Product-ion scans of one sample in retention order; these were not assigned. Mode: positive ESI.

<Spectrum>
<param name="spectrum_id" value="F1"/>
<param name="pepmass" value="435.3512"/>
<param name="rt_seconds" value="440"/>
<Mz>98.983 103.049 116.997 169.204 267.065 267.166 268.289 268.758 320.874 343.355 343.934 392.751 400.123 433.363</Mz>
<relInt>100 10 10 13 5 6 7 6 6 6 6 6 8 6</relInt>
</Spectrum>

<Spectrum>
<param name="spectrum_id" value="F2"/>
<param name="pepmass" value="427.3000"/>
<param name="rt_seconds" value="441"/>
<Mz>111.114 127.109 255.047 315.124 358.839 425.383 427.305</Mz>
<relInt>6 6 4 4 4 5 100</relInt>
</Spectrum>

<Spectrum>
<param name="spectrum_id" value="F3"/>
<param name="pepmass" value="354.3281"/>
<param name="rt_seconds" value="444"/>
<Mz>78.043 79.022 83.084 98.042 99.062 107.050 117.071 125.058 131.089 145.105 161.093 221.147 277.712 279.755 296.289 308.893 311.055 313.296 314.292 325.809 330.899 331.305 332.267 332.321 333.312 335.248 349.323 351.326</Mz>
<relInt>10 14 10 7 12 7 8 9 22 9 8 7 7 7 14 11 8 29 12 7 6 100 7 9 7 7 6 9</relInt>
</Spectrum>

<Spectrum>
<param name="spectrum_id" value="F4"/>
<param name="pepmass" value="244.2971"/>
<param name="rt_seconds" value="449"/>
<Mz>85.099 242.287</Mz>
<relInt>31 100</relInt>
</Spectrum>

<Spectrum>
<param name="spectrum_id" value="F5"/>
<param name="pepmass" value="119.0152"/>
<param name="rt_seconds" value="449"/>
<Mz>83.929 101.943</Mz>
<relInt>72 100</relInt>
</Spectrum>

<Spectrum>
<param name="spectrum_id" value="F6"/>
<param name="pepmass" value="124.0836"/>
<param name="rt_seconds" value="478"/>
<Mz>84.055 124.086</Mz>
<relInt>4 100</relInt>
</Spectrum>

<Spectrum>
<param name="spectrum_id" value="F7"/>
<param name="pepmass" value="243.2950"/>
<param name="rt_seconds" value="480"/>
<Mz>85.102 202.231 243.292</Mz>
<relInt>79 13 100</relInt>
</Spectrum>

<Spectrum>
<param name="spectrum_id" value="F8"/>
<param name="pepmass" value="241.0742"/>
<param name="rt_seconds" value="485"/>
<Mz>85.098 175.980 179.155 198.222 206.164 221.889 226.045</Mz>
<relInt>29 33 48 100 72 40 48</relInt>
</Spectrum>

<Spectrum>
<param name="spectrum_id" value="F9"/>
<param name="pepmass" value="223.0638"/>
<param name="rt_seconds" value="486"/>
<Mz>118.945 119.048 137.962 150.008 156.980 159.940 169.020 174.999 177.962 191.001 192.002 193.144 196.972 198.975 200.969 207.034 209.009 211.006 223.061</Mz>
<relInt>9 13 13 12 23 25 11 13 26 11 24 9 18 11 24 37 39 13 100</relInt>
</Spectrum>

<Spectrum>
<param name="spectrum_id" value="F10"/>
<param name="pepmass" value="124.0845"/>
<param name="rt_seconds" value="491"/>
<Mz>83.062 100.952 124.086</Mz>
<relInt>11 5 100</relInt>
</Spectrum>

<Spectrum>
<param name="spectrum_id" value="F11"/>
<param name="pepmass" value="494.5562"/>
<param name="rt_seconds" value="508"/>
<Mz>98.985 99.082 109.101 127.150 175.150 177.117 184.213 200.116 267.183 283.171 377.009 400.743 436.366 457.341 467.829 492.529</Mz>
<relInt>100 39 33 45 33 35 32 24 56 48 44 29 36 30 30 33</relInt>
</Spectrum>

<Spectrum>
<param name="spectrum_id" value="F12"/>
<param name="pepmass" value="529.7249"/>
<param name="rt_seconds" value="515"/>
<Mz>91.053 99.082 108.088 117.090 117.136 118.094 135.120 137.105 146.111 147.118 175.135 176.136 190.865 204.151 206.880 233.173 234.194 245.155 291.215 334.151 349.242 361.022 370.306 466.351 491.448 511.347</Mz>
<relInt>6 9 17 100 6 24 8 26 8 7 51 5 7 7 5 26 6 6 12 5 5 5 5 4 6 5</relInt>
</Spectrum>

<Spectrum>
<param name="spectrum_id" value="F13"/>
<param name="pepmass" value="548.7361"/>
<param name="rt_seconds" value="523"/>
<Mz>81.030 87.041 97.064 99.077 102.097 115.076 117.091 146.110 175.133 176.137 204.155 219.087 233.179 262.192 283.281 287.206 291.209 296.267 297.264 309.232 329.253 349.253 350.277 387.226 531.534 541.387 545.578 546.497</Mz>
<relInt>12 6 5 6 5 12 100 7 80 14 16 5 28 7 5 5 14 7 5 6 5 6 6 5 5 10 5 11</relInt>
</Spectrum>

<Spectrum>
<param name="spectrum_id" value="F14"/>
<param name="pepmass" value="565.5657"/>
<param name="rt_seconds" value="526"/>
<Mz>101.078 117.095 118.091 123.107 157.125 170.122 175.130 203.131 215.144 233.174 282.280 283.283 284.280 299.306 309.331 309.931 310.313 311.316 312.313 327.338 375.935 380.255 387.253 389.247 438.292 554.378 563.375 565.572</Mz>
<relInt>7 11 9 11 9 7 15 6 15 7 100 44 8 20 7 10 67 26 7 42 8 9 7 11 9 9 16 63</relInt>
</Spectrum>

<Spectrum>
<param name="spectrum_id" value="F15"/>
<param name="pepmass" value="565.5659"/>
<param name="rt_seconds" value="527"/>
<Mz>81.030 99.079 117.091 128.068 157.126 186.125 216.165 233.168 273.185 281.300 282.283 283.282 299.304 302.714 309.318 310.312 311.310 311.717 312.320 322.708 327.337 328.342 425.713 516.355 550.558 563.341 563.382 565.571</Mz>
<relInt>10 7 8 6 9 8 6 8 7 16 46 24 7 12 17 78 8 6 9 7 12 7 8 7 6 11 12 100</relInt>
</Spectrum>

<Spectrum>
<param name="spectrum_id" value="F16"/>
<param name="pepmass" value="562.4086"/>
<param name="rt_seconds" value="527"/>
<Mz>115.079 117.090 175.134 177.119 185.152 186.125 191.175 201.165 215.144 218.919 230.117 246.176 247.831 273.188 281.295 282.280 309.328 310.312 311.305 327.342 387.227 404.394 458.301 533.892 545.360 545.487 559.372 560.372</Mz>
<relInt>9 30 12 10 10 16 10 8 14 8 8 8 13 15 21 78 13 100 14 15 11 10 9 9 12 9 26 28</relInt>
</Spectrum>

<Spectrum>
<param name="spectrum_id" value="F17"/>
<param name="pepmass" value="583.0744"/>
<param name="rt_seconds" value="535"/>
<Mz>81.032 99.046 117.092 200.119 215.142 233.176 234.181 263.239 280.271 281.291 282.285 283.278 297.288 299.309 302.716 308.296 323.311 349.260 371.234 393.979 410.376 500.504 537.519 554.712 559.025 581.574</Mz>
<relInt>51 38 46 21 44 84 21 26 54 24 100 26 21 64 45 38 24 29 21 21 31 38 23 27 34 24</relInt>
</Spectrum>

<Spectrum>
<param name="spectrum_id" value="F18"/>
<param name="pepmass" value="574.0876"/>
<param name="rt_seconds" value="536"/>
<Mz>81.029 99.080 108.088 117.090 122.075 135.100 146.115 155.076 157.122 165.090 175.130 176.136 177.088 186.128 198.117 206.141 215.051 215.151 233.178 244.071 244.171 253.193 258.188 291.226 319.205 371.236 389.249 405.988</Mz>
<relInt>8 13 19 100 10 8 19 11 9 11 46 15 13 15 8 9 10 12 25 9 18 8 15 18 10 9 13 11</relInt>
</Spectrum>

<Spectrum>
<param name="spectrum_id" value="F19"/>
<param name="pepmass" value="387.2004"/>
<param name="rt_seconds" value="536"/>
<Mz>97.070 113.097 297.086 324.191 339.345 341.194 343.198 385.129 385.186 385.261 385.355 387.201</Mz>
<relInt>10 9 7 8 7 24 7 7 7 14 7 100</relInt>
</Spectrum>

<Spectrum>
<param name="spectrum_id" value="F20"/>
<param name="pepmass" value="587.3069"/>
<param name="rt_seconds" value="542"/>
<Mz>88.048 115.076 117.090 118.103 131.028 148.087 175.141 182.973 204.158 226.976 233.176 244.178 289.952 295.936 330.255 390.251 414.203 421.138 475.177 476.182 510.025 531.247 560.278 566.335 570.466 584.395 585.531 587.314</Mz>
<relInt>35 24 100 24 19 18 74 27 43 28 42 30 23 24 24 19 19 28 39 18 19 67 19 19 25 19 30 61</relInt>
</Spectrum>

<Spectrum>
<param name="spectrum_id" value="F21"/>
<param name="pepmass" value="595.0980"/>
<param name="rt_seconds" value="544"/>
<Mz>86.072 99.086 101.064 117.088 175.135 183.225 186.124 198.122 215.148 233.172 244.173 262.197 273.189 283.266 291.196 291.307 292.211 309.296 309.321 310.311 311.314 351.202 355.074 373.077 402.742 407.301 592.064 593.491</Mz>
<relInt>10 11 8 44 23 10 20 9 20 13 12 12 19 14 12 8 9 12 9 100 8 8 11 8 8 12 12 12</relInt>
</Spectrum>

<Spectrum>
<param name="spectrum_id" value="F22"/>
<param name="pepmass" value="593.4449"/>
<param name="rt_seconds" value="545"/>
<Mz>81.032 87.044 108.086 117.091 137.101 165.130 175.134 179.128 186.125 204.157 215.139 215.262 233.174 244.171 254.274 259.846 262.201 273.187 283.262 293.229 310.310 311.310 327.340 342.205 447.293 585.358 590.406 591.367</Mz>
<relInt>16 24 10 100 8 9 78 9 32 13 20 8 11 18 9 14 11 23 10 10 30 11 10 8 10 10 17 19</relInt>
</Spectrum>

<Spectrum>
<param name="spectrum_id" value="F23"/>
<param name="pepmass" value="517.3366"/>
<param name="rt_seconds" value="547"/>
<Mz>81.033 109.088 113.130 143.088 147.064 165.055 178.883 190.902 195.176 215.181 225.048 266.245 307.102 309.840 326.966 359.036 369.217 416.208 431.342 436.367 487.363 503.298 514.357 515.164 515.357 515.530</Mz>
<relInt>8 10 7 6 12 20 7 6 7 6 6 7 8 5 6 6 7 6 11 5 10 7 10 6 100 7</relInt>
</Spectrum>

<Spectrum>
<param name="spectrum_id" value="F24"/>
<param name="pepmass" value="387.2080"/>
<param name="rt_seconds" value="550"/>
<Mz>134.096 199.188 209.012 223.069 295.188 299.070 339.342 341.194 343.186 358.805 385.261 385.337</Mz>
<relInt>35 17 24 20 23 34 31 54 31 32 100 27</relInt>
</Spectrum>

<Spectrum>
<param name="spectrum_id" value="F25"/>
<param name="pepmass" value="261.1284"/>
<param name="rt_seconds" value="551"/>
<Mz>84.044 146.100 192.875 206.082 249.917 251.920 259.249</Mz>
<relInt>100 71 88 59 62 50 65</relInt>
</Spectrum>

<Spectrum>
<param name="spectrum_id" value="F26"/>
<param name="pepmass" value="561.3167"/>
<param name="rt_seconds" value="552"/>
<Mz>87.047 90.976 124.083 185.129 190.904 201.050 281.296 282.280 299.280 299.301 309.325 310.311 363.255 381.270 396.204 429.248 442.258 445.370 457.235 473.328 475.306 516.330 534.787 558.383 559.043 559.307 559.383 559.526</Mz>
<relInt>7 9 7 9 8 8 43 99 9 16 13 100 9 9 7 7 6 6 10 11 8 17 6 9 9 8 76 12</relInt>
</Spectrum>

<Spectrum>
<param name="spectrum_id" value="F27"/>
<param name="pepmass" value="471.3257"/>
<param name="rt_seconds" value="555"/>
<Mz>86.097 87.044 135.117 161.096 178.168 205.119 208.880 226.186 262.831 268.814 285.796 291.262 330.168 424.332 468.426 468.541 469.205 469.275 469.420 471.332</Mz>
<relInt>11 8 7 7 8 8 11 12 6 7 9 5 13 7 5 6 13 6 8 100</relInt>
</Spectrum>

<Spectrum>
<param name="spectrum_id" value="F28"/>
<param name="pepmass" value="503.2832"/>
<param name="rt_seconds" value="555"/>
<Mz>125.018 133.099 145.093 146.096 151.148 169.050 173.013 192.877 274.804 301.184 370.979 444.329 457.279 458.299 483.356 485.359 497.369 501.230 501.346 501.588 503.283</Mz>
<relInt>6 8 10 5 4 7 6 7 6 4 7 4 15 4 6 8 5 9 15 4 100</relInt>
</Spectrum>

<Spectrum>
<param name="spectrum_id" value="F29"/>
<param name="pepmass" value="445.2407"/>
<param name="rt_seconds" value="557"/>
<Mz>93.068 107.969 149.017 149.129 175.112 262.829 265.064 311.294 342.018 346.047 359.035 399.239 405.176 429.033 429.656 442.173 442.371 443.333 445.241</Mz>
<relInt>6 6 9 5 7 6 5 6 9 4 5 7 5 6 4 11 8 51 100</relInt>
</Spectrum>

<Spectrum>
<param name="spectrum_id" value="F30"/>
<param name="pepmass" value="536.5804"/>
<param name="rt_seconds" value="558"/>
<Mz>87.046 96.088 119.089 132.947 133.082 143.098 190.902 254.244 281.254 281.292 282.279 283.241 283.284 284.293 284.328 299.308 310.323 355.079 363.153 371.110 384.407 414.219 435.154 467.344 533.345 534.263 534.547 536.579</Mz>
<relInt>8 5 5 3 4 4 6 5 4 17 59 5 10 31 5 19 3 12 4 5 4 5 4 4 7 3 6 100</relInt>
</Spectrum>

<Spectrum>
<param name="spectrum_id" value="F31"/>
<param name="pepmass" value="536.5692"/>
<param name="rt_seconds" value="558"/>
<Mz>88.049 91.058 95.083 101.057 158.127 159.116 175.151 212.138 224.059 227.205 233.171 254.248 281.294 282.281 284.296 285.015 299.305 312.299 326.336 355.075 356.227 415.223 502.500 533.290 533.365 534.326 534.566 536.576</Mz>
<relInt>4 3 5 4 3 7 3 3 5 5 4 4 10 65 7 5 16 4 4 5 4 4 4 4 4 5 6 100</relInt>
</Spectrum>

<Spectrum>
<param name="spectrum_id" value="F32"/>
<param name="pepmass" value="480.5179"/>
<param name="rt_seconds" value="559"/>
<Mz>98.985 101.095 124.119 173.081 198.161 209.056 228.229 256.266 262.821 271.025 282.276 305.941 359.208 395.818 395.840 421.404 425.334 460.441 478.520</Mz>
<relInt>63 63 73 46 88 66 44 100 56 49 56 51 80 44 49 51 41 63 54</relInt>
</Spectrum>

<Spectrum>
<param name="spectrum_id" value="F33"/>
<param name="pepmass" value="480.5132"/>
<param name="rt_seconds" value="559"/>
<Mz>87.043 141.127 155.145 173.018 178.111 184.875 195.105 199.187 226.224 227.213 228.232 228.938 256.209 256.262 271.152 291.248 313.878 319.088 320.997 435.255 451.108 465.378 478.547 480.520</Mz>
<relInt>11 5 9 6 7 10 5 6 6 4 7 6 4 6 6 8 6 6 6 8 14 14 11 100</relInt>
</Spectrum>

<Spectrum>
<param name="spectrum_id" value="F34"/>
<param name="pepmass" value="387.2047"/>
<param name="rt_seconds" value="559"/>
<Mz>191.001 216.073 283.145 339.342 341.197 368.321 371.227 385.209 385.263 385.344 387.201</Mz>
<relInt>6 4 8 9 7 4 5 6 16 24 100</relInt>
</Spectrum>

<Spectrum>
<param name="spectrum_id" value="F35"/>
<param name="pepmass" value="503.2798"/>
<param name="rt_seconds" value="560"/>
<Mz>123.115 159.121 169.052 190.901 199.179 245.159 253.014 253.142 276.199 293.200 299.057 369.215 385.247 399.236 457.273 458.283 500.327 501.078 501.175 501.216 501.257 501.307 501.382 503.282</Mz>
<relInt>7 7 8 6 8 6 7 6 5 8 9 9 7 6 10 6 6 7 10 7 4 10 28 100</relInt>
</Spectrum>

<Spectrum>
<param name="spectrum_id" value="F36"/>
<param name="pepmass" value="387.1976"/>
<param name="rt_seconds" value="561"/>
<Mz>109.069 109.104 121.102 133.994 147.122 214.164 231.171 236.053 258.104 283.145 301.122 339.340 341.194 342.196 383.771 385.213 385.267 385.352 387.200</Mz>
<relInt>5 8 6 7 14 9 5 6 4 6 5 11 9 9 4 5 25 21 100</relInt>
</Spectrum>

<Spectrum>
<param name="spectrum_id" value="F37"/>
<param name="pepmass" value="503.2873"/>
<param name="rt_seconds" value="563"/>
<Mz>87.039 145.049 147.119 273.099 278.220 308.340 338.169 396.290 457.271 458.277 460.032 500.331 501.341 501.433 503.287</Mz>
<relInt>7 6 5 7 6 4 5 5 17 4 5 5 22 8 100</relInt>
</Spectrum>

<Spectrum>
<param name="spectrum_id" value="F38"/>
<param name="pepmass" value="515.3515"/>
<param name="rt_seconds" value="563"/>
<Mz>90.975 97.064 98.986 116.065 132.985 162.904 168.919 180.875 190.905 195.100 202.125 203.086 209.122 211.092 257.121 270.846 290.832 291.830 340.298 351.097 429.338 444.185 500.213 512.511 512.652 513.382 513.516 515.355</Mz>
<relInt>5 8 5 8 8 7 8 7 13 7 9 6 8 5 6 6 9 5 5 6 5 7 6 5 5 5 30 100</relInt>
</Spectrum>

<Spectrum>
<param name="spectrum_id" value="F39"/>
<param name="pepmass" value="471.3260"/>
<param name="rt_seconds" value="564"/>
<Mz>107.090 117.091 141.095 165.091 184.886 217.200 218.110 219.173 263.809 267.196 274.222 307.117 390.147 425.219 425.324 468.434 469.303</Mz>
<relInt>36 57 64 86 77 64 41 43 43 48 55 36 45 36 59 45 100</relInt>
</Spectrum>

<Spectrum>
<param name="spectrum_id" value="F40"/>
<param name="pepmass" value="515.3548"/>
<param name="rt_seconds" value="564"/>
<Mz>140.072 208.907 221.226 256.259 266.835 275.278 284.296 332.257 469.353 476.393 477.980 489.796 512.463 512.498 513.404 513.526 515.354</Mz>
<relInt>7 4 4 5 4 7 8 5 5 4 4 7 5 10 4 15 100</relInt>
</Spectrum>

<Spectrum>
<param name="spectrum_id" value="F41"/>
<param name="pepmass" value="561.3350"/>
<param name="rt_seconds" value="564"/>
<Mz>88.048 177.140 190.904 263.168 265.194 268.307 281.288 282.280 284.291 293.289 299.306 310.314 339.230 343.269 417.437 505.281 513.378 515.350 516.357 537.361 540.563 546.862 547.321 558.263 558.420 559.246 559.380 559.532</Mz>
<relInt>5 5 7 5 6 5 8 61 6 5 20 62 7 7 7 6 5 6 6 5 6 9 7 5 7 7 100 10</relInt>
</Spectrum>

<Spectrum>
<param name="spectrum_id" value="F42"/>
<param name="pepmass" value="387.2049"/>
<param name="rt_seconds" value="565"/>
<Mz>223.058 324.168 339.351 341.196 359.205 385.257 385.292 385.346</Mz>
<relInt>26 18 100 32 26 58 43 61</relInt>
</Spectrum>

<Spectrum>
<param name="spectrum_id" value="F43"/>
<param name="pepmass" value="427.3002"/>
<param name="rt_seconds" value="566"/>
<Mz>159.078 163.113 165.088 203.125 207.210 231.209 239.235 249.189 273.132 331.001 331.259 354.341 424.453 425.055 427.301</Mz>
<relInt>4 5 7 6 7 6 5 6 7 4 7 5 5 6 100</relInt>
</Spectrum>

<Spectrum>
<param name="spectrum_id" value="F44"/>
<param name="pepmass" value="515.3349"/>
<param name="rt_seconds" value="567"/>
<Mz>117.093 181.949 190.895 199.959 208.905 213.184 236.133 240.266 247.021 257.279 270.313 290.814 295.112 302.097 308.840 310.825 346.127 353.878 354.939 413.270 469.315 486.475 499.380 503.094 512.390 512.497 513.341 513.385</Mz>
<relInt>47 38 50 38 52 29 38 29 48 34 47 36 43 33 43 31 38 67 50 36 59 48 38 33 100 93 71 41</relInt>
</Spectrum>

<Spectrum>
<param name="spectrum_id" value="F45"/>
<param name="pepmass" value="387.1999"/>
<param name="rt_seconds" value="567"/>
<Mz>151.145 182.154 235.242 285.163 327.163 331.009 339.347 342.189 372.282 385.183 385.253 385.285 387.200</Mz>
<relInt>6 6 4 5 5 7 12 6 7 4 30 14 100</relInt>
</Spectrum>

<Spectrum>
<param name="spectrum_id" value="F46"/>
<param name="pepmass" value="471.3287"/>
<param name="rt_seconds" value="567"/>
<Mz>89.074 118.089 133.090 145.088 184.891 203.059 244.256 284.810 305.800 467.418 469.233 469.351 471.332</Mz>
<relInt>6 7 6 8 6 9 8 8 6 5 5 6 100</relInt>
</Spectrum>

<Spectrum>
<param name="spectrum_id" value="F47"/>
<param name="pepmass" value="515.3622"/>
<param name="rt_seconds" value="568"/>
<Mz>89.060 97.031 98.984 173.866 178.012 186.924 187.112 190.899 256.268 257.267 277.202 290.825 311.181 323.990 328.300 349.181 356.239 369.199 378.982 456.211 467.468 469.315 470.307 493.845 512.386 512.504 513.399 513.507</Mz>
<relInt>31 41 100 31 41 52 48 56 36 33 52 44 45 44 36 33 31 38 42 39 41 50 33 50 44 33 33 39</relInt>
</Spectrum>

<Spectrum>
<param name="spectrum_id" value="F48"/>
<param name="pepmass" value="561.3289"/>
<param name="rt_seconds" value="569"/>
<Mz>185.135 186.965 190.902 261.169 273.016 281.292 282.179 282.281 291.080 292.822 309.328 310.316 327.343 424.125 464.349 469.308 473.275 479.319 515.278 515.327 516.329 544.406 558.410 559.232 559.322 559.380 559.511 561.324</Mz>
<relInt>5 3 5 3 4 5 7 30 4 4 16 28 7 4 4 4 7 4 6 16 10 4 8 6 4 75 21 100</relInt>
</Spectrum>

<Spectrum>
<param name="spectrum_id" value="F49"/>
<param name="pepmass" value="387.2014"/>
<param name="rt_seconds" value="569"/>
<Mz>111.113 135.123 144.094 283.183 283.271 338.337 339.349 341.189 341.354 342.203 344.306 371.232 385.209 385.254 385.298 385.350 387.199</Mz>
<relInt>5 10 6 6 5 5 7 12 5 4 4 4 6 33 28 4 100</relInt>
</Spectrum>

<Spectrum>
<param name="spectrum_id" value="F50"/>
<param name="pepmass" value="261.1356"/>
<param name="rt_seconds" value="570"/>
<Mz>189.094 221.902 233.907 243.206 259.121 261.132</Mz>
<relInt>10 4 6 10 6 100</relInt>
</Spectrum>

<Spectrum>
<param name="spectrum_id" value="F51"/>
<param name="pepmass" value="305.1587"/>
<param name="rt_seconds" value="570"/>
<Mz>84.042 134.090 166.083 190.122 201.166 226.899 253.156 285.297 303.101 303.162 305.157</Mz>
<relInt>8 10 8 6 12 6 14 11 21 5 100</relInt>
</Spectrum>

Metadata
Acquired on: maXis
Study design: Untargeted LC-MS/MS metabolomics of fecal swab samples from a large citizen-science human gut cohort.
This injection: run type: blank
Project: AmericanGut3K dataset
